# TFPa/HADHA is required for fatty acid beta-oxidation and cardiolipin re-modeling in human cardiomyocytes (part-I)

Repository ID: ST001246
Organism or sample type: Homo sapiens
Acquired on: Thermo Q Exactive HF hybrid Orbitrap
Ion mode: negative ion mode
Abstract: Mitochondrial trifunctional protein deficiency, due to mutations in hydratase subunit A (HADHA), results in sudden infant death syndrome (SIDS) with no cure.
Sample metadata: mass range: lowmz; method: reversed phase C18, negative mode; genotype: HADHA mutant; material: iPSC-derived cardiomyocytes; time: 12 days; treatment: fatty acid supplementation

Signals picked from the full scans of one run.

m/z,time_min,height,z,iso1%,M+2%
212.9257,3.27,1.5e5,-,-,-
211.2276,3.27,1.5e5,-,-,-
222.9364,3.27,1.4e5,-,-,-
127.0001,3.28,9.4e5,-,-,-
212.0933,3.28,2.6e5,-,-,-
443.3378,3.28,2.1e5,-,-,-
212.0147,3.29,4.6e5,-,-,-
165.0400,3.29,4.0e5,-,-,-
239.0593,3.29,2.2e5,-,-,-
385.3113,3.30,7.5e5,1,32,-
508.3495,3.31,1.5e5,-,-,-
297.2798,3.32,1.7e5,-,-,-
212.0148,3.32,5.1e5,-,-,-
393.2845,3.32,3.5e5,1,35,-
298.1298,3.32,1.2e5,-,-,-
946.3466,3.33,1.2e6,1,70,18
919.3316,3.33,1.1e6,1,69,52
419.3198,3.33,8.5e5,1,21,-
256.2362,3.33,8.2e5,1,6,-
1043.3373,3.33,7.1e5,1,66,34
104.8202,3.33,3.3e5,-,-,-
329.1910,3.33,3.3e5,-,-,-
112.9844,3.33,3.2e5,-,-,-
405.3038,3.33,2.4e5,-,-,-
141.0522,3.33,2.3e5,-,-,-
553.4592,3.33,2.1e5,-,-,-
104.9317,3.33,1.9e5,-,-,-
571.1658,3.33,1.8e5,1,47,-
276.8743,3.33,1.8e5,-,-,-
241.2170,3.33,1.7e5,-,-,-
316.1040,3.33,1.6e5,-,-,-
302.0885,3.33,1.4e5,-,-,-
329.2698,3.33,1.4e5,-,-,-
103.2629,3.33,1.3e5,-,-,-
116.9272,3.34,7.9e5,-,-,-
433.3355,3.34,6.4e5,1,38,-
393.2951,3.34,3.2e5,-,-,-
139.0059,3.34,2.3e5,-,-,-
404.3100,3.34,1.5e5,-,-,-
115.9194,3.35,1.0e6,-,-,-
741.4529,3.35,1.7e5,-,-,-
181.0085,3.35,1.4e5,-,-,-
507.4051,3.35,1.2e5,-,-,-
107.0238,3.37,1.8e5,-,-,-
728.8958,3.38,1.6e5,2,82,-
279.2328,3.38,1.3e5,-,-,-
211.2287,3.38,1.6e5,-,-,-
815.4883,3.38,1.5e5,1,45,-
127.0001,3.39,8.8e5,-,-,-
243.9530,3.39,4.3e5,-,-,-
212.9269,3.39,1.8e5,-,-,-
139.0059,3.39,1.8e5,-,-,-
216.9335,3.39,1.3e5,-,-,-
297.2798,3.40,7.6e5,1,28,-
119.9458,3.40,4.3e5,-,-,-
215.8998,3.41,1.3e5,-,-,-
121.0283,3.43,1.2e5,-,-,-
461.3639,3.44,6.6e5,1,34,-
765.4724,3.44,2.5e5,1,52,-
446.3739,3.44,1.7e5,-,-,-
463.3800,3.44,3.6e5,1,35,-
483.3609,3.44,2.8e5,-,-,-
720.8981,3.45,6.0e5,2,59,-
694.4673,3.45,4.5e5,1,43,-
445.3690,3.45,3.5e5,-,-,-
741.4523,3.45,2.9e5,-,-,-
680.4513,3.45,1.5e5,-,-,-
212.1294,3.46,7.2e5,-,-,-
791.4877,3.46,3.1e5,1,67,-
431.3381,3.47,1.7e5,-,-,-
215.8958,3.47,1.2e5,-,-,-
742.4530,3.48,1.8e5,-,-,-
361.3114,3.49,1.2e6,1,29,-
401.3271,3.51,3.1e5,1,23,-
841.5035,3.52,5.5e5,1,49,15
425.3061,3.52,1.7e5,-,-,-
127.0002,3.52,1.0e6,-,-,-
101.9325,3.52,8.3e5,-,-,-
134.0348,3.52,2.5e5,-,-,-
519.4057,3.52,1.7e5,1,53,-
136.8906,3.52,1.5e5,-,-,-
215.8978,3.53,1.4e5,-,-,-
127.0001,3.55,9.1e5,-,-,-
208.3520,3.55,1.3e5,-,-,-
116.9274,3.56,1.2e6,-,-,-
607.4224,3.56,9.9e5,1,39,10
583.3773,3.56,4.9e5,1,41,24
593.4067,3.56,3.7e5,1,53,-
212.1335,3.57,6.4e5,-,-,-
767.4879,3.57,5.0e5,1,48,-
791.4883,3.57,1.3e5,-,-,-
505.3908,3.58,1.1e6,1,36,6
212.0203,3.58,6.2e5,-,-,-
899.5059,3.58,2.8e5,1,55,-
491.3759,3.58,1.9e5,-,-,-
875.4617,3.58,1.7e5,-,-,-
742.5036,3.59,2.1e5,-,-,-
387.3271,3.59,1.3e5,-,-,-
212.0174,3.60,7.4e5,-,-,-
212.0557,3.61,2.6e5,-,-,-
122.0348,3.61,2.2e5,-,-,-
212.0969,3.61,1.3e5,-,-,-
638.4199,3.61,5.8e5,1,48,-
843.5194,3.61,3.9e5,1,53,-
743.4868,3.61,3.8e5,1,45,-
220.0197,3.61,1.7e5,-,-,-
420.3229,3.61,1.4e5,-,-,-
101.9325,3.62,9.5e5,-,-,-
127.0002,3.62,8.5e5,-,-,-
875.5071,3.62,3.2e5,1,64,-
136.8906,3.62,2.8e5,-,-,-
851.4617,3.62,2.0e5,1,64,-
829.4879,3.62,1.7e5,-,-,-
434.3384,3.62,1.4e5,-,-,-
493.3603,3.62,1.4e5,-,-,-
878.4804,3.62,1.2e5,-,-,-
396.3483,3.63,9.8e5,1,24,-
212.0933,3.64,2.8e5,-,-,-
372.3036,3.64,2.0e5,-,-,-
459.3271,3.64,7.5e5,1,28,-
387.3273,3.64,3.0e5,-,-,-
1169.7182,3.64,1.5e5,-,-,-
105.0446,3.64,1.2e5,-,-,-
867.5200,3.65,2.6e5,1,50,-
820.5226,3.65,1.5e5,-,-,-
779.4732,3.65,1.4e5,-,-,-
165.0400,3.66,1.1e6,-,-,-
313.0785,3.66,5.1e5,-,-,-
239.0593,3.66,3.5e5,-,-,-
166.0397,3.66,1.2e5,-,-,-
730.1801,3.66,1.1e5,-,-,-
729.1791,3.67,1.5e5,-,-,-
827.4632,3.67,1.3e5,-,-,-
772.3781,3.67,1.2e5,-,-,-
459.3481,3.67,3.3e5,1,35,-
481.3307,3.67,2.0e5,-,-,-
851.5067,3.67,1.8e5,1,56,-
212.0966,3.68,1.6e5,-,-,-
855.5041,3.69,5.8e5,1,47,19
905.5204,3.69,1.8e5,1,60,-
805.4882,3.70,6.8e5,1,40,6
211.2267,3.70,1.9e5,-,-,-
212.9271,3.70,1.9e5,-,-,-
445.3537,3.70,1.1e5,-,-,-
583.3478,3.71,2.1e5,-,-,-
546.3931,3.71,1.1e5,-,-,-
479.3745,3.73,2.9e5,1,24,-
925.5220,3.73,2.0e5,1,59,-
413.3423,3.73,1.4e5,-,-,-
743.4879,3.74,5.2e5,1,48,13
539.3957,3.74,1.5e5,-,-,-
882.5239,3.75,3.1e5,-,-,-
111.0188,3.75,1.2e5,-,-,-
127.0001,3.77,9.0e5,-,-,-
869.5354,3.77,2.8e5,1,46,-
116.9713,3.77,1.6e5,-,-,-
212.0557,3.78,2.4e5,-,-,-
425.3063,3.79,4.5e5,1,26,-
136.8906,3.79,3.6e5,-,-,-
135.8937,3.79,1.2e5,-,-,-
134.8935,3.80,1.0e6,-,-,-
719.4879,3.80,2.3e5,-,-,-
794.5101,3.80,2.0e5,-,-,-
1180.6862,3.80,1.7e5,2,120,-
757.9170,3.81,2.5e5,2,91,-
508.3499,3.81,2.3e5,1,37,-
311.1690,3.81,2.0e5,-,-,-
1173.6885,3.81,1.5e5,-,-,-
395.2658,3.81,1.4e5,-,-,-
858.5224,3.81,1.3e5,-,-,-
212.9242,3.81,1.2e5,-,-,-
1152.2086,3.81,6.3e5,1,33,-
881.5203,3.81,5.3e5,-,-,-
139.0059,3.81,4.4e5,-,-,-
127.9685,3.81,4.0e5,-,-,-
128.0799,3.81,2.4e5,-,-,-
122.9683,3.81,2.2e5,-,-,-
919.4450,3.81,2.0e5,1,69,-
1162.6990,3.81,1.8e5,2,161,-
171.1018,3.81,1.4e5,-,-,-
287.9268,3.81,1.1e5,-,-,-
288.0306,3.82,2.0e5,-,-,-
1193.2090,3.82,1.5e5,1,68,-
121.0283,3.82,1.3e5,-,-,-
805.4884,3.83,1.6e5,-,-,-
109.0395,3.84,3.6e5,-,-,-
158.9382,3.84,2.5e5,-,-,-
763.5615,3.84,1.8e5,1,51,-
363.3271,3.84,8.9e5,1,28,-
777.5775,3.84,5.1e5,1,45,-
208.3504,3.84,1.3e5,-,-,-
772.3781,3.85,1.3e5,-,-,-
136.0505,3.85,1.3e5,-,-,-
146.9649,3.86,7.1e5,-,-,-
243.9531,3.86,1.9e5,-,-,-
1169.7177,3.86,1.9e5,1,59,-
907.5349,3.86,1.7e5,1,63,-
215.8993,3.86,1.3e5,-,-,-
220.0197,3.86,1.2e5,-,-,-
119.9458,3.87,1.9e5,-,-,-
